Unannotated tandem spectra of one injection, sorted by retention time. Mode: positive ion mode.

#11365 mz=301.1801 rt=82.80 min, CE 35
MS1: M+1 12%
286.173 999
241.182 830
189.035 513
273.280 421
269.203 316
259.230 214
272.179 140
245.166 113
283.217 112
287.031 91

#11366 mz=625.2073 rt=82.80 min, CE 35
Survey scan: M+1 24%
607.091 999
469.263 140
487.368 88
354.899 67
597.323 46
589.346 46
504.361 42
608.766 42
564.435 42

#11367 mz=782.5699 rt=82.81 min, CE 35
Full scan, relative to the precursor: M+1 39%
751.452 999
764.900 483
623.845 261
677.175 249
698.374 235
723.357 235
575.588 232
669.912 213
747.055 200
714.368 187

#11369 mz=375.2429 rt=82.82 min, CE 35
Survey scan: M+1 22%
357.286 999
343.285 515
325.234 318
203.080 281
313.245 259
339.373 124
356.671 79
315.321 73
331.363 71
283.212 67

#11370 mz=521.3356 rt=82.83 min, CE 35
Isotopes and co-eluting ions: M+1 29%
505.377 999
504.428 601
185.050 389
186.016 143
187.091 74
503.557 69

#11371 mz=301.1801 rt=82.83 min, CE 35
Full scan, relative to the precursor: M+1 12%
241.144 999
286.053 362
189.119 219
245.207 201
259.158 194
283.175 156
269.250 107
282.273 45

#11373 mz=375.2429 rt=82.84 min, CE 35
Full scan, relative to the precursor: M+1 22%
357.299 999
358.316 526
343.272 523
203.076 312
325.310 296
344.313 227
313.286 210
326.281 132
314.280 124
339.302 99

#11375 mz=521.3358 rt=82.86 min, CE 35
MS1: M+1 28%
503.404 999
184.922 320

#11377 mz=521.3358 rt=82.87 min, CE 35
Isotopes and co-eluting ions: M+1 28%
504.425 999
505.456 373
185.018 324
185.996 87

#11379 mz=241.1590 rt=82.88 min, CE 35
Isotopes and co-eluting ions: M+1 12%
171.054 999
129.027 730
113.033 590
157.057 539
143.065 499
127.990 299
84.993 189
155.085 174
131.012 173
90.967 168

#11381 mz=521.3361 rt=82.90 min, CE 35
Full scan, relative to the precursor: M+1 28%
503.445 999
185.009 322

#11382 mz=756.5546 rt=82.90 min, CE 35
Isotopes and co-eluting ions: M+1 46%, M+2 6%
496.465 999
500.421 707
587.780 642
614.437 571
738.848 562
629.849 557
737.432 533
656.493 531
409.389 465
747.529 434

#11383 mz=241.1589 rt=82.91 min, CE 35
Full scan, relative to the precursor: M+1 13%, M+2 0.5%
171.068 999
112.895 678
128.952 658
157.073 487
143.001 479
128.020 280
116.969 163
90.906 162
154.999 162
84.999 158

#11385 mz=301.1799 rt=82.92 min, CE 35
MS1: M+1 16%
242.121 999
284.270 667
189.081 386
274.289 372
132.029 355
246.160 289
270.145 246
190.111 208
287.079 202
260.094 182

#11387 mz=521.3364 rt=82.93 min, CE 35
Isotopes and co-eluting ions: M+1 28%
503.395 999
185.035 318

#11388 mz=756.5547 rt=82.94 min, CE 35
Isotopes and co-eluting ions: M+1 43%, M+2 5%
478.484 999
737.597 911
738.368 578
518.528 523
740.347 481
249.122 413
503.280 366
724.114 365
638.362 333
572.954 313

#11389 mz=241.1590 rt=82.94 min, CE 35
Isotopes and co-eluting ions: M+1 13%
171.034 999
128.984 747
113.025 719
157.109 559
143.006 532
127.983 274
84.895 213
155.084 183
90.993 182
116.985 169

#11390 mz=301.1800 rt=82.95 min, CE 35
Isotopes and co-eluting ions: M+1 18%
274.272 999
242.182 997
284.214 758
260.194 627
131.951 509
287.248 312
218.160 273
134.080 259
270.210 204
285.104 200

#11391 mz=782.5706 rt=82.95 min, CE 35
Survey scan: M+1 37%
764.631 999
469.519 515
743.686 466
369.837 461
615.250 353
613.736 340
653.184 315
568.213 314
622.361 259
636.528 258

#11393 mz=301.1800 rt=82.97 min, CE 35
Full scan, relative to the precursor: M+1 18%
284.223 999
274.281 987
242.013 960
131.988 574
287.148 480
207.157 370
190.016 323
218.209 294
122.031 156
188.890 139

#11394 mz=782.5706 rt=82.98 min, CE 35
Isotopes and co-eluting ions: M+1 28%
603.424 999
764.482 586
752.102 440
518.632 369
614.319 322
575.290 302
471.405 268
763.476 268
745.828 267
520.575 251

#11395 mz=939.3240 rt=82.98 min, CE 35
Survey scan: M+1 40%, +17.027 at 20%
743.326 999
877.978 831
895.612 773
697.495 650
443.521 649
610.232 443
744.638 412
569.700 352
921.264 352
419.432 262

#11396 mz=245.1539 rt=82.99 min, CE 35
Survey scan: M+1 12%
161.056 999
217.119 668
133.044 405
119.020 312
203.180 305
175.042 297
104.969 275
147.057 272
157.104 243
128.970 240

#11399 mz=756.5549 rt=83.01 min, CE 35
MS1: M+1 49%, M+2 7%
738.578 999
496.401 725
478.354 591
589.508 368
739.415 318
567.290 307
467.251 275
742.274 274
694.299 258
619.193 242

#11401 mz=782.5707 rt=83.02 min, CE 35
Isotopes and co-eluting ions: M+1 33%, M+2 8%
763.818 999
764.470 983
735.418 263
623.061 242
364.259 225
746.662 224
454.961 224
763.195 207
547.061 192
514.174 189

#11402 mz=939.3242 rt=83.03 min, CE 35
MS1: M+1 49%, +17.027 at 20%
744.366 999
895.646 753
491.096 688
698.147 603
509.238 480
525.364 480
490.357 439
626.220 439
801.019 439
877.100 398

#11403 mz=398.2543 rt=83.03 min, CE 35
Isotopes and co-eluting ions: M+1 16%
380.397 999
303.014 473
379.288 254
356.313 117
294.322 117
338.287 96
270.198 86
353.668 77
321.319 73
358.361 68

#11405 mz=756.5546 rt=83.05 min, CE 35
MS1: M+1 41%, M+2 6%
496.372 999
478.230 726
500.906 627
697.312 532
738.805 468
377.259 451
497.262 397
461.279 334
641.217 299
739.549 260

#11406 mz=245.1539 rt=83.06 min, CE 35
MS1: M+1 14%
161.081 999
217.204 673
133.009 526
203.179 351
119.000 336
143.043 326
104.973 324
147.027 313
175.019 305
129.030 281

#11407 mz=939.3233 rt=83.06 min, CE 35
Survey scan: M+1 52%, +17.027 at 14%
921.328 999
677.885 656
863.577 600
599.881 477
920.603 432
581.261 428
291.062 401
619.555 351
907.351 350
801.077 349

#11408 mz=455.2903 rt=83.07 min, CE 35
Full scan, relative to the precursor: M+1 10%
437.257 999
313.358 511

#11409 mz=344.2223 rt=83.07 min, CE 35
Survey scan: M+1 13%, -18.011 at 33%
284.216 999
302.234 303
325.240 215
326.355 138
260.150 94
172.062 88
266.175 75
157.963 72
200.081 61
256.271 41

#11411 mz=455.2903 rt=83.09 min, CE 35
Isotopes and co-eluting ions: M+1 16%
437.247 999
313.322 763

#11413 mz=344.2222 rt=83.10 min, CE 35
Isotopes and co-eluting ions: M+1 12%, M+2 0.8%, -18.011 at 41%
284.212 999
302.282 284
325.250 165
326.249 122
260.135 101
172.098 87
266.218 80
158.054 71

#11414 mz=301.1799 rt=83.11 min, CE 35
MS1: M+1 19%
243.202 999
285.263 747
261.282 700
148.998 421
191.056 361
284.308 353
274.337 352
221.098 258
275.333 248
165.045 227

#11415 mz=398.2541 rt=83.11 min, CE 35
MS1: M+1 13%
380.410 999
302.829 753
317.386 619
320.925 486
243.099 436
366.043 231
260.787 225
381.400 224
388.479 210
338.370 147

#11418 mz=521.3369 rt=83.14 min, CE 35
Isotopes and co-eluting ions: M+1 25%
504.471 999
503.383 725
184.946 466
186.059 54

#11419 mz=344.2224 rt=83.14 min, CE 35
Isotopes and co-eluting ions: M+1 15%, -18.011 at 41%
284.220 999
302.274 277
325.250 155
326.235 119
260.121 93
172.092 87
266.258 71
158.035 69
200.036 57

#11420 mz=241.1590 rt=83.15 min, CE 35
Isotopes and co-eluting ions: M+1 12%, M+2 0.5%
159.081 999
145.016 845
131.038 760
173.045 730
132.977 706
116.945 572
142.981 549
129.036 540
155.036 521
169.029 489

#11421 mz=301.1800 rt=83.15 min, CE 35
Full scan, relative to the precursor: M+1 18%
243.289 999
285.157 760
261.173 653
274.239 649
284.271 542
149.021 538
191.106 373
221.188 306
132.023 296
175.130 263

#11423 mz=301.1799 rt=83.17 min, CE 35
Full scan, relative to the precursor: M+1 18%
241.083 999
259.210 164
245.083 159
286.119 149
269.151 69
273.312 69
283.270 47
189.088 46

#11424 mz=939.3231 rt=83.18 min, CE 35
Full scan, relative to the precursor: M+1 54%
880.805 999
904.579 907
895.196 714
857.779 665
745.522 617
744.157 568
922.699 568
921.321 567
725.622 470
782.416 423

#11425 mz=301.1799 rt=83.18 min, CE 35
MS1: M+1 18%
243.125 999
285.228 767
261.225 619
274.256 506
148.995 443
284.191 378
191.020 356
221.183 280
218.130 193
257.157 188

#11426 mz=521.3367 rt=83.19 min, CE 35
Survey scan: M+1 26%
504.426 999
503.440 547
184.980 475
186.083 83

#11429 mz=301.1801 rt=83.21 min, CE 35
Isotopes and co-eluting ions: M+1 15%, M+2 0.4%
241.174 999
259.175 190
286.151 172
245.107 170
283.169 104
269.293 85
189.127 62
273.188 56

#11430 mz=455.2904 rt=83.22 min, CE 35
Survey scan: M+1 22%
437.237 999
313.311 777
438.286 671

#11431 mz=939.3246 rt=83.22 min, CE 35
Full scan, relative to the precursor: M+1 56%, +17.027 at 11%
639.604 999
621.904 846
663.204 719
782.955 494
863.583 380
557.390 379

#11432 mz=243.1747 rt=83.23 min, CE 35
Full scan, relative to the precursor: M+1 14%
158.999 999
144.987 776
173.020 754
130.959 750
132.998 706
116.963 611
143.037 546
128.974 497
169.069 467
140.952 451

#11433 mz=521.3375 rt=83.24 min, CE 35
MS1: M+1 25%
504.454 999
185.095 421
503.552 359
186.063 90

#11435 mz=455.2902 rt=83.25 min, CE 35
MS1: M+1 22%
437.194 999
313.301 759
438.212 517
314.329 362
393.214 53

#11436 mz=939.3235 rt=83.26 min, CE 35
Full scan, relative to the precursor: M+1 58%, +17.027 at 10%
922.177 999
896.062 821
632.506 550
783.938 515
767.450 511
662.194 477
895.192 445
921.175 417
629.365 410
914.791 410

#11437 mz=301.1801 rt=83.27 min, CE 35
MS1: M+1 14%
241.145 999
286.137 266
245.133 190
259.157 148
269.257 136
283.260 131
189.112 86
273.292 81
287.123 55

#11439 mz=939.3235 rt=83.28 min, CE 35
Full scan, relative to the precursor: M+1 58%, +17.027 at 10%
923.679 999
811.618 479
800.998 382
601.186 248
394.188 248
663.241 248
803.747 231
926.289 169

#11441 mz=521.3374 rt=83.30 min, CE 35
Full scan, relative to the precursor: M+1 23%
503.450 999
185.096 357
502.836 117

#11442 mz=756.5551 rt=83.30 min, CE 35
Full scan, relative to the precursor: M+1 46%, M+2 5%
738.362 999
596.457 315
500.464 305
607.408 215
714.397 207
517.036 186
475.078 170
709.998 155
387.359 145
656.580 137

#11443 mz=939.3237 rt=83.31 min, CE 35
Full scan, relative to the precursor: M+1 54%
922.574 999
923.718 643
880.510 542
743.718 368
523.553 330
586.388 315
815.313 261
537.954 243
894.554 225
601.316 198

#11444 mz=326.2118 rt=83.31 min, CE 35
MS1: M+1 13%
284.238 999
266.185 418
269.181 235
172.147 148
215.086 145
283.191 142
214.184 129
212.137 94
268.191 77
170.104 73

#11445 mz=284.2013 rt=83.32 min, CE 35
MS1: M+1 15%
157.968 999
172.002 628
256.148 430
172.997 384
266.314 361
131.974 339
129.970 281
130.913 144
200.138 144
160.032 140

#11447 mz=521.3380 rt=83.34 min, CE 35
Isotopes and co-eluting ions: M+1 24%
503.415 999
185.067 350

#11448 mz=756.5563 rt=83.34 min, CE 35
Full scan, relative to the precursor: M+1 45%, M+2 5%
496.569 999
738.208 436
734.677 295
462.507 271
337.204 235
478.563 211
418.485 199
700.182 187
714.142 187
578.268 164

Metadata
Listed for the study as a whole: Petroselinum crispum, blank sample
Instrument: LTQ-FT (Thermo Fisher Scientific)
Run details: treatment: cultivation shelf grown, 15N labeled; cultivar: Paramount; organism: Petroselinum crispum; tissue: root
Data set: LC-MS analysis of parsley
